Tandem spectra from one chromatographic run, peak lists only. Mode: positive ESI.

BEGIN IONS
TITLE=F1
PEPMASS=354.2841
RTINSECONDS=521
59.0519 16
87.0449 7
89.0617 3
103.0748 50
146.8729 3
163.1349 6
175.1340 39
217.0105 3
233.9886 9
234.9831 4
294.0079 7
319.2656 8
337.2566 7
354.2867 100
END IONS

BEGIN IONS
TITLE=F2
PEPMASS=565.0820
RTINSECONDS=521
195.0362 22
310.9979 5
329.0066 11
371.0542 100
565.0841 10
END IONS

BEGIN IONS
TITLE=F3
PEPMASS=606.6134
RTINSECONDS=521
217.0175 2
266.2845 27
284.2990 5
340.3560 8
588.6057 27
589.5649 1
606.6203 100
END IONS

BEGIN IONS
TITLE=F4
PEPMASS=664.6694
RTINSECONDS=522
59.0631 14
279.2854 6
280.2951 4
552.3312 3
606.6058 4
628.6450 9
629.5374 12
646.5579 3
646.6109 4
646.6395 34
647.5080 3
647.5542 8
647.6564 5
664.6674 100
END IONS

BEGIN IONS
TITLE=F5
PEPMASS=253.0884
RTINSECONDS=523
59.0635 43
116.9686 69
134.9792 6
195.0368 100
253.0898 12
END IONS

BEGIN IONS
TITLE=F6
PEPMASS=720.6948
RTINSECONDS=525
59.0626 10
184.0725 2
317.2137 2
335.2251 1
369.3501 12
579.5341 20
605.5654 1
644.6368 4
658.5966 2
658.6223 1
703.5676 2
718.3691 1
718.4345 1
720.6940 100
END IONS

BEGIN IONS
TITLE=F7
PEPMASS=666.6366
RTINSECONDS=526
252.2676 6
264.2686 28
282.2784 5
369.3486 22
618.6187 9
630.6146 30
631.5648 7
648.6245 100
666.6348 58
END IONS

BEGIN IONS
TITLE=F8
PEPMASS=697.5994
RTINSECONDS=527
59.0627 9
293.2110 11
294.2125 9
311.2230 9
312.2249 6
369.3520 68
370.3543 100
580.5347 3
582.5427 13
680.5637 20
697.5964 72
END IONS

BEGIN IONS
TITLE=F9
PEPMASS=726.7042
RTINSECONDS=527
59.0626 14
357.1998 9
358.2133 3
369.3549 8
370.3587 5
371.3584 6
594.4533 3
650.5295 9
667.4983 6
668.6096 9
668.6296 7
691.5997 6
724.2101 4
726.7064 100
END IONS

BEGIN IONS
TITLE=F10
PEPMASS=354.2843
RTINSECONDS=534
57.0750 5
59.0520 9
59.0632 5
87.0465 5
101.0968 8
103.0757 59
119.0681 7
163.1312 5
175.1320 43
233.9877 8
250.9898 4
294.0084 4
295.0087 4
354.2808 100
END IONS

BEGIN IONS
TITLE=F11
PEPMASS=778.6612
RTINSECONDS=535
209.0123 5
221.0480 20
237.0400 8
473.3278 23
489.3295 8
491.3441 6
551.4930 5
672.6127 9
713.5455 11
725.6041 11
743.6177 100
761.6134 8
761.6362 5
778.6547 96
END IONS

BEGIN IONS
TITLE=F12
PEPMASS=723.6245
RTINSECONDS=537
59.0634 11
369.3596 6
370.3506 5
580.3560 13
608.5783 8
632.6246 18
650.6501 4
706.5000 100
723.6173 50
END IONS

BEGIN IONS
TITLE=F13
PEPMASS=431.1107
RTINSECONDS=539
116.9681 13
134.9811 3
195.0360 60
237.0838 100
431.1140 7
END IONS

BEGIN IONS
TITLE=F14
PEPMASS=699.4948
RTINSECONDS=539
59.0615 1
120.9688 1
369.3646 2
370.3477 5
426.3221 1
579.5097 1
579.5353 16
601.5167 27
664.6014 1
669.6119 1
669.6356 1
670.1105 1
682.5051 1
699.4899 100
END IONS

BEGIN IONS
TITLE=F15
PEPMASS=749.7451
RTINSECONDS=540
264.2680 20
282.2802 4
432.3537 3
433.3521 6
614.6163 8
632.6301 100
650.6407 26
749.7471 18
END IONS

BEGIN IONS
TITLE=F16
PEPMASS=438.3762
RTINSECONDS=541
59.0653 8
89.0610 15
133.0879 17
149.0242 5
177.1137 18
195.0374 7
195.1296 4
232.9841 17
239.1503 100
360.8486 6
420.3578 6
421.3568 75
438.3743 95
END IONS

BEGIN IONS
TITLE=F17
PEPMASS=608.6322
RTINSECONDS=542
133.0904 1
218.0220 1
268.2994 24
286.3116 5
340.3568 11
550.3520 2
590.6199 27
591.3646 4
591.5593 2
591.5818 2
608.6326 100
END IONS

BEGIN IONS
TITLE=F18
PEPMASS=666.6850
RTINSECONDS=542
59.0628 8
264.2729 1
279.2882 4
280.2876 1
311.2955 1
369.3501 30
370.3582 1
608.6415 2
630.6199 1
630.6386 3
631.5896 2
648.6490 16
649.6300 2
666.6805 100
END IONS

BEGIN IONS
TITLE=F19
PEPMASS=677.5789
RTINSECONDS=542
59.0626 7
262.2510 7
263.2584 6
264.2691 7
265.2716 8
291.2865 4
579.5283 25
641.6195 4
641.6416 7
659.6490 100
677.5752 45
END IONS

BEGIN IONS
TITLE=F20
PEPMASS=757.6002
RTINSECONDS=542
59.0623 14
184.0710 8
672.6248 100
695.6019 5
695.6210 5
755.1946 3
END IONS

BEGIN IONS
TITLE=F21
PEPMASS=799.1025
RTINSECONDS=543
217.0177 58
393.0344 3
411.0449 100
587.0566 6
605.0721 33
799.0982 25
END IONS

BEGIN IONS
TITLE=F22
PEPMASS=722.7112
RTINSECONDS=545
59.0631 13
278.2848 1
369.3513 2
370.3585 1
579.3600 1
607.5620 2
635.6577 1
646.6464 4
704.6870 2
705.4966 2
722.7102 100
END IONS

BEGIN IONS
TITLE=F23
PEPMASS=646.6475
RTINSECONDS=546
264.2684 10
266.2850 2
278.2836 24
282.2788 2
292.3017 2
296.2942 4
369.3446 1
369.3634 1
370.3545 2
382.4049 1
453.0923 1
616.6365 2
628.6354 8
646.6466 100
END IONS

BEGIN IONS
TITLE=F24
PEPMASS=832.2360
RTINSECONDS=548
184.0752 3
221.0832 4
266.9998 2
281.0492 6
341.0214 3
355.0699 25
429.0879 5
503.1072 4
577.1277 3
601.5110 1
649.5109 3
773.4911 2
815.2003 1
832.2388 100
END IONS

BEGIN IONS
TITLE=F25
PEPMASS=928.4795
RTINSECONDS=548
59.0623 2
577.5164 1
577.5380 1
601.5339 1
734.5629 1
843.4225 3
869.6254 1
869.6447 1
870.4305 4
870.7048 1
893.6531 1
901.4689 11
911.7111 1
928.4750 100
END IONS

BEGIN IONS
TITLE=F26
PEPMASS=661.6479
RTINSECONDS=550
346.3351 8
360.3517 8
626.6116 100
661.6464 14
END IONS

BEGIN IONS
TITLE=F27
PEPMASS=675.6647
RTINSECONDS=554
360.3518 60
640.6257 100
658.6371 3
675.6635 15
END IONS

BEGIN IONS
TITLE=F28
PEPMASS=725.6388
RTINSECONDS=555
59.0631 20
60.0636 1
542.4927 3
665.6436 2
666.4755 2
666.4958 2
667.5496 1
667.6772 1
725.6396 100
END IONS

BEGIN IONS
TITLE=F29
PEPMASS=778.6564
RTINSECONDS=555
59.0631 2
209.0114 2
221.0478 10
237.0429 4
461.2893 4
473.3280 16
489.3259 2
491.3360 5
696.5954 7
725.6093 6
731.5750 3
743.6191 55
761.6281 9
778.6588 100
END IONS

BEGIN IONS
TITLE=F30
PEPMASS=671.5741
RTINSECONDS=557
175.1477 4
229.1924 3
243.2094 5
303.2354 7
313.2780 5
367.3333 9
369.3510 100
636.5927 20
640.6190 7
671.5731 79
END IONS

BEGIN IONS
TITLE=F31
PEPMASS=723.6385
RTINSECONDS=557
59.0634 16
370.3537 4
523.5057 1
608.5695 3
664.6416 2
664.6832 2
680.6148 27
706.5203 1
706.5822 1
721.3251 1
723.6337 100
END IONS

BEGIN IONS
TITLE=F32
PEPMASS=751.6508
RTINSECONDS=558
59.0630 8
257.1187 10
311.1641 2
565.4456 2
577.4581 11
579.5491 2
633.5226 9
682.6422 4
710.3538 2
716.5772 4
733.6893 2
733.7159 4
734.6587 1
751.6509 100
END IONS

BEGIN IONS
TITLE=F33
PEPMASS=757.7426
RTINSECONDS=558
83.0872 2
100.1130 34
337.2415 8
338.2449 7
355.2534 1
696.5860 2
697.5871 24
757.7401 100
END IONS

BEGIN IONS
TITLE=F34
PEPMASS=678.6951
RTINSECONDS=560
264.2682 3
361.3551 6
362.3585 6
363.3604 3
641.6281 6
642.6383 5
643.6362 100
660.6628 14
END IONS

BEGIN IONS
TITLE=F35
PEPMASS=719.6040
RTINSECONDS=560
59.0630 48
60.0657 9
60.0804 3
62.0618 4
151.1433 2
185.0740 2
281.2782 15
360.3536 3
640.6288 55
641.6243 20
675.6678 11
684.6414 3
702.5961 5
719.5952 100
END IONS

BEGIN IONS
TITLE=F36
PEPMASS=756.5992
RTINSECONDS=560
100.1124 1
337.2416 18
355.2536 3
397.2920 2
636.5373 2
696.5869 35
756.6057 100
END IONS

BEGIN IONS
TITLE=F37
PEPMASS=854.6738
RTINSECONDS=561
116.9677 5
184.0729 6
195.0365 100
196.0408 25
197.0393 7
680.6242 4
794.5646 17
851.9008 3
END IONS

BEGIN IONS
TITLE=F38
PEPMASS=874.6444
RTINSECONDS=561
217.0181 44
680.6202 100
874.6481 86
END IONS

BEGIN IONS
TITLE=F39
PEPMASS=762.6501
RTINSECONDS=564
184.0728 6
463.3761 4
465.3932 10
467.4077 6
489.3929 7
491.4095 6
517.4238 5
519.4393 4
545.4548 6
547.4713 6
573.4861 5
575.5015 6
680.6154 69
762.6451 100
END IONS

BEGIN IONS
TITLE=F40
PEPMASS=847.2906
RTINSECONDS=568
221.0840 14
222.0863 5
281.0481 7
295.1034 11
296.1022 6
369.1237 7
370.1169 4
549.4721 3
573.4764 4
685.5525 15
789.6497 3
829.6777 3
830.2684 4
847.2937 100
END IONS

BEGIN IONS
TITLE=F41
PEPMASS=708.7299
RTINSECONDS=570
59.0633 13
295.2288 2
367.3306 2
369.3506 19
370.3518 4
371.3630 2
407.3509 1
409.3384 1
437.3665 2
593.5272 1
650.6703 2
673.5890 11
691.6212 2
708.7280 100
END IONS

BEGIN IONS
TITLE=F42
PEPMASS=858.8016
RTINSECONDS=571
59.0633 5
184.0745 8
195.0364 21
547.4726 100
549.4880 47
573.4877 4
575.5021 17
599.5081 7
763.5088 4
793.5505 5
823.6908 4
841.6918 33
858.7957 85
END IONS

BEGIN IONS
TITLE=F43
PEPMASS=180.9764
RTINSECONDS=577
54.9871 17
71.9556 16
77.0370 5
81.0755 13
91.0543 5
98.9761 100
122.9855 4
139.9638 4
140.0040 34
150.9894 18
151.0533 12
152.0672 23
180.9804 40
END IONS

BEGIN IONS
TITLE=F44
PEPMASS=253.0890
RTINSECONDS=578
59.0632 47
116.9687 69
134.9791 6
195.0366 100
253.0890 12
END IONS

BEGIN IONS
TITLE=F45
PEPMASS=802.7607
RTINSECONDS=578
184.0733 6
502.4948 5
503.4022 5
505.4305 7
507.4335 9
520.5056 12
521.4534 9
522.5248 33
540.5334 14
545.4588 5
559.4688 5
601.5176 11
784.7500 27
802.7607 100
END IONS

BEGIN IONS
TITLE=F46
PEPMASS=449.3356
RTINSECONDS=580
59.0630 68
116.9691 5
195.0294 2
196.0376 4
237.0897 3
254.0968 4
254.9716 3
389.0289 3
449.3382 100
END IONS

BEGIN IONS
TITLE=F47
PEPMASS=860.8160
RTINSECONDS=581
59.0633 4
547.4689 9
549.4868 100
573.4886 9
575.5005 18
587.4678 3
601.5180 19
843.7056 22
860.8099 39
END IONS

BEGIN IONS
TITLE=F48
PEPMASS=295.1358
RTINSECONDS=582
116.9683 52
134.9787 6
195.0367 81
237.0842 100
295.1397 4
END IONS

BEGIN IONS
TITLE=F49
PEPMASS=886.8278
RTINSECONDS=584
573.4869 10
575.5018 100
587.4654 4
589.4825 4
599.5006 27
601.5191 21
869.7195 20
886.8184 27
END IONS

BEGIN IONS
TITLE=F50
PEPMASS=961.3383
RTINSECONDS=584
59.0661 10
431.3064 10
457.3346 10
649.5178 19
649.5566 6
650.5030 6
796.6195 2
901.4473 7
921.7977 7
961.3368 100
END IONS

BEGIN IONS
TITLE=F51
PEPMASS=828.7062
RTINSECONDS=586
264.2674 5
507.4304 3
530.5287 6
531.4390 4
533.4582 2
535.4699 4
547.4738 4
561.4802 3
569.4642 3
810.7634 32
811.6681 6
821.6364 2
821.6611 4
828.6993 100
END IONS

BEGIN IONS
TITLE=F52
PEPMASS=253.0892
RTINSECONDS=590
59.0634 44
116.9684 68
134.9794 6
195.0369 100
253.0908 9
END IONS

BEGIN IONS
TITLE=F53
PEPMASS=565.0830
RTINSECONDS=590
195.0354 28
268.9507 3
310.9966 4
329.0073 14
353.0433 3
371.0530 100
565.0765 9
END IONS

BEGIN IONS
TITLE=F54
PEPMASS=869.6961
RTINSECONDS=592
261.2205 6
570.4545 9
571.4689 41
572.4731 75
573.4848 55
574.4880 100
576.5079 6
596.4706 11
597.4852 35
598.4885 69
599.5022 10
600.5022 23
834.7018 13
852.7123 84
END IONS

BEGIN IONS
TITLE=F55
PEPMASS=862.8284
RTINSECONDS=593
59.0631 4
88.0762 4
547.4704 5
549.4859 26
551.4996 3
563.4638 5
575.5026 100
577.5161 23
589.4830 7
603.5286 56
845.7141 11
862.8212 73
END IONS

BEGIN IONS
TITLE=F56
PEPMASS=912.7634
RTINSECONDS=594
599.4999 6
601.5165 96
603.5317 25
613.4829 5
625.5146 4
895.7350 22
912.7623 100
END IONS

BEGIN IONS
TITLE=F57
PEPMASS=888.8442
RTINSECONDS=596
88.0767 4
573.4814 4
575.5008 52
577.5149 26
589.4799 6
591.4952 3
601.5162 100
603.5308 22
830.7089 4
871.7320 18
END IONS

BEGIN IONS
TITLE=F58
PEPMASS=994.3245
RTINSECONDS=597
207.0332 3
221.0845 11
225.0404 2
239.0974 1
281.0525 1
295.1053 9
355.0666 1
369.1233 11
649.5058 1
673.5275 2
675.5514 1
824.6773 3
977.3018 3
994.3192 100
END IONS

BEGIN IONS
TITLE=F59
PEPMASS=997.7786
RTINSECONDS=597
195.0365 38
196.0406 9
429.3732 100
430.3753 5
445.3665 9
487.4189 4
END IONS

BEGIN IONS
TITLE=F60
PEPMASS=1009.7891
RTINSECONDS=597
59.0647 4
815.5698 2
815.6666 2
823.6714 3
847.6908 2
873.7013 3
924.6770 4
924.7288 8
949.6841 6
949.7491 3
950.6667 2
965.6490 2
992.8255 6
1009.7884 100
END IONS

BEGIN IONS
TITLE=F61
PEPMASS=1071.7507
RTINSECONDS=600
116.9689 5
195.0363 87
849.7040 4
850.6932 3
877.7111 12
877.7442 5
1071.7515 100
END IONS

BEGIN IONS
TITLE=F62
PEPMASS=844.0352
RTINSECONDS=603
261.2213 8
313.2750 6
545.4533 34
547.4703 95
549.4858 100
571.4687 65
573.4850 62
575.5021 22
576.5023 6
599.4994 78
601.5190 17
809.6982 8
826.6831 6
827.7070 40
END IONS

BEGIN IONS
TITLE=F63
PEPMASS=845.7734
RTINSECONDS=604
545.4548 22
546.4589 39
547.4710 50
548.4741 86
549.4866 59
550.4900 100
571.4709 29
572.4746 62
573.4863 33
574.4896 69
576.5052 22
599.5016 29
600.5056 71
828.7131 71
END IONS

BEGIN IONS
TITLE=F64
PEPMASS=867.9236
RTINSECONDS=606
551.5036 32
563.7947 95
564.7947 82
565.8153 67
578.5264 37
579.5204 91
580.5208 47
580.5375 23
611.8771 100
749.6319 60
799.7198 25
807.6975 34
850.6917 38
850.7429 31
END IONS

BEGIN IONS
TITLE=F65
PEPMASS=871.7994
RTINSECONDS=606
261.2223 13
571.4703 15
572.4746 28
573.4863 57
574.4890 85
575.5006 70
576.5038 100
578.5205 13
597.4861 47
598.4891 84
599.5021 23
600.5043 50
836.7170 18
854.7275 95
END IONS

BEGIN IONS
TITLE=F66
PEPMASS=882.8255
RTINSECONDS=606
197.0824 13
561.4847 100
563.5001 29
573.4858 16
575.5045 14
576.5031 13
585.4856 27
597.4868 16
601.5148 18
623.5005 23
625.5184 20
800.6721 21
864.8127 39
865.7121 61
END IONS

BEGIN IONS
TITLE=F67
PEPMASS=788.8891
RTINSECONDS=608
184.0746 8
185.0730 1
504.5299 1
506.5244 3
524.5403 2
786.3629 1
788.8915 100
END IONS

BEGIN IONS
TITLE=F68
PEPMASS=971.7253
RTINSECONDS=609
116.9692 4
195.0357 100
339.2874 5
623.5005 6
625.5181 10
626.5187 20
649.5214 6
650.5201 14
825.6836 4
846.5464 5
889.7161 10
906.6450 6
936.6936 6
954.7608 12
END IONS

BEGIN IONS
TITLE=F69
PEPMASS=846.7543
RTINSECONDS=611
237.2217 5
263.2375 13
265.2532 4
547.4681 89
549.4836 100
573.4835 97
575.4987 93
577.5150 6
601.5146 88
603.5300 16
811.7133 9
829.7234 48
844.0328 9
846.7474 69
END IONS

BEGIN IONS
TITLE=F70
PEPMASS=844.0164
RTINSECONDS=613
313.2801 23
523.4756 19
545.4573 42
547.4700 62
549.4945 27
571.4607 63
573.4820 42
575.4991 16
577.5187 100
599.4927 18
785.6006 17
786.5906 34
826.7988 16
827.6896 23
END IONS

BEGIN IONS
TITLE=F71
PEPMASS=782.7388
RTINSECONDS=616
184.0732 32
395.0733 3
495.4425 17
509.4542 100
523.4694 83
537.4851 83
551.5014 12
565.5134 12
END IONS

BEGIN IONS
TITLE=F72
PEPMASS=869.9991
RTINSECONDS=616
549.4850 100
551.5053 41
563.4963 38
573.4894 37
574.4791 37
575.5032 40
577.5148 34
597.4889 43
598.5857 27
599.5098 37
603.5344 58
811.6049 70
852.7037 35
853.7130 28
END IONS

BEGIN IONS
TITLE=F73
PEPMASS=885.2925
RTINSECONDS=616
563.5009 18
564.5026 13
580.8281 41
581.8317 21
585.4874 5
586.5906 6
589.5226 7
590.5209 7
612.8837 24
613.8909 11
866.8260 18
867.8353 18
868.7444 10
885.2861 100
END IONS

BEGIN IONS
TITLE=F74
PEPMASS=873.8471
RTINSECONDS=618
261.2220 10
573.4865 45
574.4891 66
575.5001 76
576.5031 100
577.5170 48
578.5196 69
599.5010 67
600.5041 96
601.5187 22
602.5197 46
838.7336 18
856.7426 90
870.9619 9
END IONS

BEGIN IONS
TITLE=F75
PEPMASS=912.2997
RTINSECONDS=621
589.5151 7
590.5197 7
591.5211 5
607.8511 25
608.8557 23
609.8604 8
611.8785 14
612.8846 12
613.8898 5
615.5276 7
827.7056 10
893.8483 9
894.8507 5
912.3084 100
END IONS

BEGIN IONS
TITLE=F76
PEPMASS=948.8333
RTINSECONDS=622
311.2368 5
313.2567 6
339.2893 13
599.5020 5
601.5172 64
603.5324 100
623.5005 5
625.5172 44
627.5330 57
647.5015 10
649.5169 54
651.5313 23
675.5317 9
931.7690 52
END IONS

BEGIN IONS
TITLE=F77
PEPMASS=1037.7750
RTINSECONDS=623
116.9678 4
195.0360 73
801.6955 3
843.6829 5
853.7157 7
853.7516 2
855.7288 3
879.7296 11
879.7607 3
903.7247 3
955.7457 3
955.7744 2
979.7130 3
1037.7599 100
END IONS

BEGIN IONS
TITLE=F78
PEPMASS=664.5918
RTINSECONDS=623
161.1346 1
367.3177 1
369.3552 16
370.3555 12
371.3574 4
382.3479 2
496.2737 1
552.3409 2
608.4027 2
629.5214 2
646.6495 1
647.5589 4
647.6738 1
664.6016 100
END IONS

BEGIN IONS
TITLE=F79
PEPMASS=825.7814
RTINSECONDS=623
523.4718 12
524.4747 37
525.4780 60
526.4802 44
549.4895 11
550.4878 55
551.4926 100
552.4987 93
553.5090 25
554.5126 22
577.5184 4
578.5191 24
579.5229 50
580.5269 48
END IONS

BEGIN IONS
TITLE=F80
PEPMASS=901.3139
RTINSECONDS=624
577.5128 29
578.5220 53
579.5251 57
580.5270 15
596.8568 23
600.5029 16
601.5145 100
602.5226 65
603.5302 49
604.5378 35
627.5261 21
883.7661 23
884.7764 18
901.3139 53
END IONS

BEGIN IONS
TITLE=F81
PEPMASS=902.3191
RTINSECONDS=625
578.5212 10
579.5232 11
580.5261 10
597.8601 64
601.5185 24
602.5210 56
603.5282 31
604.5345 26
605.5377 11
613.8890 32
627.5264 6
884.7695 14
885.7743 5
902.3220 100
END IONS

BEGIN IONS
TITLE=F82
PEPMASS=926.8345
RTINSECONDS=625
578.5177 20
579.5253 22
602.5217 26
603.5280 52
604.5369 95
605.5403 93
625.5168 21
626.5221 62
627.5258 79
628.5363 16
629.5423 18
652.5370 24
653.5372 33
909.7793 100
END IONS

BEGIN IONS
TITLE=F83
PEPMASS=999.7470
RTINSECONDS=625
100.1131 4
116.9689 5
195.0373 100
575.5034 6
853.7194 5
939.7526 10
982.7250 5
999.7532 80
END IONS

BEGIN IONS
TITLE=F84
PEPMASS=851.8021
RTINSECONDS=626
549.4881 8
550.4909 33
551.4939 60
552.4976 59
553.5089 35
554.5112 25
575.5027 10
576.5056 46
577.5078 100
578.5130 92
579.5234 33
580.5267 28
605.5397 13
606.5407 12
END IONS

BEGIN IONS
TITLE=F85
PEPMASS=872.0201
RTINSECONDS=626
313.2755 11
549.4852 13
551.5010 30
571.4666 25
573.4877 22
575.5049 43
577.5143 31
599.5039 35
603.5349 11
853.7195 100
853.7728 12
854.7401 12
854.8174 23
855.7338 26
END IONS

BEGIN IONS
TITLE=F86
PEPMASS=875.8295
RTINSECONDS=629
263.2371 8
265.2525 5
574.4894 6
575.4994 71
576.5030 93
577.5150 65
578.5179 86
601.5150 70
602.5185 100
603.5347 16
604.5340 33
840.7480 9
858.7584 48
872.9740 9
END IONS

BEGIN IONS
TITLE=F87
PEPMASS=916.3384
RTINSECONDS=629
59.0637 4
610.8732 19
611.8773 100
612.8838 98
613.8905 57
614.8946 8
913.3951 3
916.3348 100
END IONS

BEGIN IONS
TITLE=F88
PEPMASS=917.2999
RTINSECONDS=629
610.9025 3
611.8786 24
612.8825 100
613.8888 75
614.8954 16
END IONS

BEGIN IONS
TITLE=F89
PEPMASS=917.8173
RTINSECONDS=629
59.0634 3
611.8783 7
612.8840 81
613.8895 100
614.8950 15
917.8146 24
END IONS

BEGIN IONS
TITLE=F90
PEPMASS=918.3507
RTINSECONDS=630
611.9062 5
612.8837 33
613.8887 100
614.8965 33
615.8962 4
915.3945 4
918.3456 68
END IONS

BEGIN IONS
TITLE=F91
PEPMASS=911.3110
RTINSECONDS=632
605.8348 2
606.8457 18
607.8506 24
608.8568 23
609.8638 16
610.8693 13
611.8738 10
612.8872 5
613.8940 2
906.7643 4
911.3062 100
END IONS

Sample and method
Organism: Homo sapiens
Method: positive mode QTOF
Material: fasted plasma
Clinical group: healthy control
Title: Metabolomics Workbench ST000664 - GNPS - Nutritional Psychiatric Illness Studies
